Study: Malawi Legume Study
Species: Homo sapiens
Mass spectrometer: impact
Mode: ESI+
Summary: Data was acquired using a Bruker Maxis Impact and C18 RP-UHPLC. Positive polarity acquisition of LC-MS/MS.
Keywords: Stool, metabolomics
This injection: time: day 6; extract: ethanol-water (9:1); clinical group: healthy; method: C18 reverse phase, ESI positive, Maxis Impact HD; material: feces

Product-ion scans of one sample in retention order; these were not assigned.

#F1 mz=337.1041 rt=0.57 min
DOMINANT (over 50%): 337.1061. INTERMEDIATE (10 to 50%): 176.1073. MINOR (up to 10%): 86.0627,127.0365,159.0792,160.0707,183.0400,209.0833,284.9117,287.8846.

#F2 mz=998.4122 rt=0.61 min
DOMINANT (over 50%): 204.0868. INTERMEDIATE (10 to 50%): 126.0543,138.0526,186.0737,205.0878,586.9571. MINOR (up to 10%): 144.0657,366.1427,455.2274,874.5863.

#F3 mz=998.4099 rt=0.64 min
DOMINANT (over 50%): 204.0839. INTERMEDIATE (10 to 50%): 138.0585,186.0748,347.1966,366.1363. MINOR (up to 10%): 200.1349,384.1046,505.5529,695.0578,842.0669.

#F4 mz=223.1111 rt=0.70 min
DOMINANT (over 50%): 176.1061. INTERMEDIATE (10 to 50%): 120.0786,158.0959,177.1099. MINOR (up to 10%): 118.0644,119.0729,127.0365,134.9945,200.9763,223.1116.

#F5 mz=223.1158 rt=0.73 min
DOMINANT (over 50%): 176.1065. INTERMEDIATE (10 to 50%): 158.0966,177.1087. MINOR (up to 10%): 103.0544,115.0547,118.0639,119.0681,120.0812,143.0703,159.1012.

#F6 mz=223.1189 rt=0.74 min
DOMINANT (over 50%): 176.1064. INTERMEDIATE (10 to 50%): 119.0718,158.0969,177.1107. MINOR (up to 10%): 120.0830,128.0664,159.0969,180.1851,200.9503,223.1165.

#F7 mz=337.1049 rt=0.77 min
DOMINANT (over 50%): 337.1010. INTERMEDIATE (10 to 50%): 192.0998. MINOR (up to 10%): 100.0747,158.9953,164.1230,198.9658,210.1603,263.1347,272.0269,315.9435.

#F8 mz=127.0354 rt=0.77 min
DOMINANT (over 50%): 127.0392. INTERMEDIATE (10 to 50%): 84.9588,109.0279. MINOR (up to 10%): 85.9601,102.9407,110.0581,115.9474,120.9826.

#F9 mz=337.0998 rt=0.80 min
DOMINANT (over 50%): 135.0670,181.9626,213.0217,246.9022,257.0703,273.1174,314.2132,335.1669. INTERMEDIATE (10 to 50%): 206.0619,318.1271.

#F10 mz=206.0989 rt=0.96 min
DOMINANT (over 50%): 188.0698. INTERMEDIATE (10 to 50%): 118.0645,146.0600,189.0726. MINOR (up to 10%): 132.0814,143.0728,144.0798,147.0609,159.0903,170.0596.

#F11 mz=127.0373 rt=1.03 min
DOMINANT (over 50%): 84.9596,127.0374. INTERMEDIATE (10 to 50%): 102.9681. MINOR (up to 10%): 80.9905,84.0432,85.0288,102.9488,108.0475,109.0302,110.0578.

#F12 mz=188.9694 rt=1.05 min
DOMINANT (over 50%): 146.0589. INTERMEDIATE (10 to 50%): 118.0639,143.0684,144.0776,163.0139,170.0677. MINOR (up to 10%): 113.9669,142.0684,144.9934,145.0167.

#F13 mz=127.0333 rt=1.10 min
DOMINANT (over 50%): 84.9597,100.0771,102.9703. INTERMEDIATE (10 to 50%): 98.0324,103.9567,108.0398,110.0614,115.0232,120.9779.

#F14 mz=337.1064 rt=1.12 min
DOMINANT (over 50%): 337.1041. MINOR (up to 10%): 88.0138,120.9986,165.1603,263.9370,283.9287,284.0025,315.0844,324.8684,333.9603.

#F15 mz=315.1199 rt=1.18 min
DOMINANT (over 50%): 149.0595. INTERMEDIATE (10 to 50%): 150.0618,167.0261,169.0408,275.0070,308.1638. MINOR (up to 10%): 106.0289,143.0254,243.1445,277.9172.

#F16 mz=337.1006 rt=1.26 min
DOMINANT (over 50%): 337.1037. INTERMEDIATE (10 to 50%): 192.1006. MINOR (up to 10%): 156.0012,218.0335,251.0771,273.0635,274.8944,309.8851,318.8680,331.1526.

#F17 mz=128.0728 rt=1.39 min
DOMINANT (over 50%): 127.0385. INTERMEDIATE (10 to 50%): 128.0437,128.0720. MINOR (up to 10%): 128.1055.

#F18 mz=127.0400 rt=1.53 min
DOMINANT (over 50%): 84.9584,127.0368. INTERMEDIATE (10 to 50%): 114.0246. MINOR (up to 10%): 102.9478,102.9653,109.0274,110.0598,120.9864.

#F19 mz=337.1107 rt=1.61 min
DOMINANT (over 50%): 127.0417,152.0551,194.1012,202.0152,215.9995,243.0438,247.1282,289.1068,305.9669,319.1850.

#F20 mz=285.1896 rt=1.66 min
DOMINANT (over 50%): 142.1214. INTERMEDIATE (10 to 50%): 252.9365. MINOR (up to 10%): 111.0810,116.0711,140.0680,218.0417,227.9471,240.9034,242.9993,244.2362.

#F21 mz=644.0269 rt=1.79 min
DOMINANT (over 50%): 251.1041,315.0655,337.7030,360.9773,371.8860,373.7602,484.6822,488.4651,498.5763,560.2584.

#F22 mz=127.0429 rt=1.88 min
DOMINANT (over 50%): 84.9608. INTERMEDIATE (10 to 50%): 82.0646,85.9668,109.0283,110.9752.

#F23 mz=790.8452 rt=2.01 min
DOMINANT (over 50%): 366.1405. INTERMEDIATE (10 to 50%): 126.0543,138.0465,144.0681,168.0680,204.0881,261.1245,345.1771,578.5692,718.8168.

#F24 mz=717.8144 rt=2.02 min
DOMINANT (over 50%): 168.0660,204.0873,366.1388. INTERMEDIATE (10 to 50%): 138.0520,169.0670,186.0753,187.0833,367.1465,411.9932,705.3593.

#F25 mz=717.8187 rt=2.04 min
DOMINANT (over 50%): 138.0553,168.0645,204.0863,366.1384. INTERMEDIATE (10 to 50%): 144.0630,186.0774,367.1369,572.2910,704.3646,705.3527.

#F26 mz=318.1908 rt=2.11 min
DOMINANT (over 50%): 318.1908. INTERMEDIATE (10 to 50%): 146.0623,150.0605,155.0771,175.0935,213.0645,241.1117,246.0964,289.9448,301.0884.

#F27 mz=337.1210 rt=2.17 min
DOMINANT (over 50%): 86.0959,142.9936,156.1007,160.9925,192.9603,233.0671,241.0040,267.0589,294.1640,306.0715.

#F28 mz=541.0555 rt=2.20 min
DOMINANT (over 50%): 156.0101,271.0323. INTERMEDIATE (10 to 50%): 272.0284,273.0295. MINOR (up to 10%): 110.0628,321.6939,420.9497,446.0486,458.9380,492.6004.

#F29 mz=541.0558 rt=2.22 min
DOMINANT (over 50%): 156.0100,271.0315. INTERMEDIATE (10 to 50%): 272.0345. MINOR (up to 10%): 138.0509,157.0142,158.0132,271.1240,328.9835,412.0073,450.9978.

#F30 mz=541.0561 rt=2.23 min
DOMINANT (over 50%): 156.0115,271.0316. INTERMEDIATE (10 to 50%): 273.0269. MINOR (up to 10%): 107.8747,270.9765,271.1151,272.0396,327.0565,444.0106,496.3931.
